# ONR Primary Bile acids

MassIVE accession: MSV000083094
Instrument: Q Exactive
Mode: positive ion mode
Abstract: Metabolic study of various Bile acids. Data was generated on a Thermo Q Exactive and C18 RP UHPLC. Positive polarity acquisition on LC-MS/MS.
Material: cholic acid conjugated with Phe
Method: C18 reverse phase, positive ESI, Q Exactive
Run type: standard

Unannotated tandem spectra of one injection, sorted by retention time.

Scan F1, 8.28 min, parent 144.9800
peak_list = [(62.9295, 17), (80.9396, 1), (103.9556, 10), (121.9662, 100), (122.9698, 1), (144.9823, 3)]

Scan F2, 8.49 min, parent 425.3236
peak_list = [(80.1143, 3), (89.9191, 4), (90.0899, 3), (164.0073, 3), (362.8243, 4), (385.2359, 23), (425.3245, 100)]

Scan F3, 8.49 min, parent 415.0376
peak_list = [(73.0470, 14), (80.9480, 11), (91.0574, 100), (119.0856, 11), (344.9772, 75), (345.9781, 8), (415.0382, 37)]

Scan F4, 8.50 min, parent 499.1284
peak_list = [(80.9480, 5), (83.0126, 5), (119.9975, 5), (241.8559, 5), (499.1300, 100)]

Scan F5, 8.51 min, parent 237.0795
peak_list = [(50.9245, 5), (90.9773, 9), (100.8777, 7), (109.8685, 7), (195.0889, 15), (198.8912, 8), (213.9417, 10), (223.0637, 17), (237.0797, 100)]

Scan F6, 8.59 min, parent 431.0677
peak_list = [(62.9382, 5), (73.0472, 13), (90.9765, 7), (91.0575, 100), (94.0255, 5), (157.8942, 5), (167.0555, 6), (315.8349, 6), (344.9763, 61), (345.9773, 7), (391.4154, 6), (415.0369, 13)]

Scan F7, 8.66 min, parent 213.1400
peak_list = [(83.0857, 3), (88.0758, 8), (90.9032, 11), (108.9131, 2), (121.9568, 3), (129.0478, 12), (131.0270, 2), (131.9297, 28), (141.0011, 2), (145.0427, 14), (148.9440, 8), (149.9405, 100), (167.9507, 11), (170.1908, 2), (172.9563, 6), (195.1319, 9), (197.1108, 3), (213.1420, 52)]

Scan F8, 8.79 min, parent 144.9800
peak_list = [(62.9295, 17), (80.9395, 1), (103.9556, 11), (121.9662, 100), (122.9697, 1), (144.9822, 3)]

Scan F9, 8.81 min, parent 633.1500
peak_list = [(72.0118, 2), (73.0474, 2), (91.0573, 16), (93.0543, 3), (197.1699, 2), (286.0110, 3), (287.0058, 3), (316.1549, 2), (357.0688, 3), (633.1500, 100)]

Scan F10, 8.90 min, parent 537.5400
peak_list = [(52.0186, 4), (71.0262, 5), (228.9101, 7), (281.2953, 37), (282.2785, 100), (283.2835, 7), (299.3050, 26)]

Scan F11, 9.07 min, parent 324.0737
peak_list = [(91.0574, 3), (268.0001, 3), (268.9975, 2), (282.0514, 6), (283.0511, 5), (284.0309, 10), (285.0290, 12), (299.0618, 8), (300.0619, 82), (301.0590, 100), (302.0590, 10)]

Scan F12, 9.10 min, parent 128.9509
peak_list = [(55.0549, 3), (55.9349, 13), (59.9308, 17), (70.0654, 3), (72.9377, 3), (85.0070, 5), (86.0065, 100), (86.0600, 3), (88.0759, 5), (90.9476, 3), (95.0115, 20), (98.0136, 5), (104.9517, 5), (111.9685, 29), (112.9666, 3), (118.9677, 11), (124.9533, 2), (128.9509, 5)]

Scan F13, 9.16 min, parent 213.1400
peak_list = [(88.0759, 12), (90.9032, 4), (97.1014, 3), (121.9564, 3), (129.0478, 11), (131.9299, 22), (145.0427, 12), (148.9441, 2), (149.0279, 2), (149.9405, 100), (153.1557, 2), (156.8107, 2), (167.9511, 11), (170.1902, 3), (172.9561, 3), (195.1312, 4), (197.1101, 3), (213.1423, 49)]

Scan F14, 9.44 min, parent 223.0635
peak_list = [(59.2098, 20), (62.3460, 20), (129.2699, 22), (223.0639, 100)]

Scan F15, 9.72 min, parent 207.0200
peak_list = [(115.9642, 100), (116.0529, 1), (116.9724, 5), (133.9747, 52), (138.9800, 1), (142.9750, 2), (156.9908, 4), (165.9911, 9), (184.0016, 17)]

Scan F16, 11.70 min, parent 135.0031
peak_list = [(64.9277, 100), (107.0860, 3), (123.9644, 68)]

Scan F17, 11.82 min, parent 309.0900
peak_list = [(90.9768, 6), (121.9662, 5), (138.9924, 3), (186.9927, 4), (204.0193, 3), (210.0090, 4), (227.0355, 14), (228.0193, 10), (229.0144, 10), (245.0452, 3), (251.0352, 3), (268.0617, 100), (269.0660, 6), (309.0886, 14)]
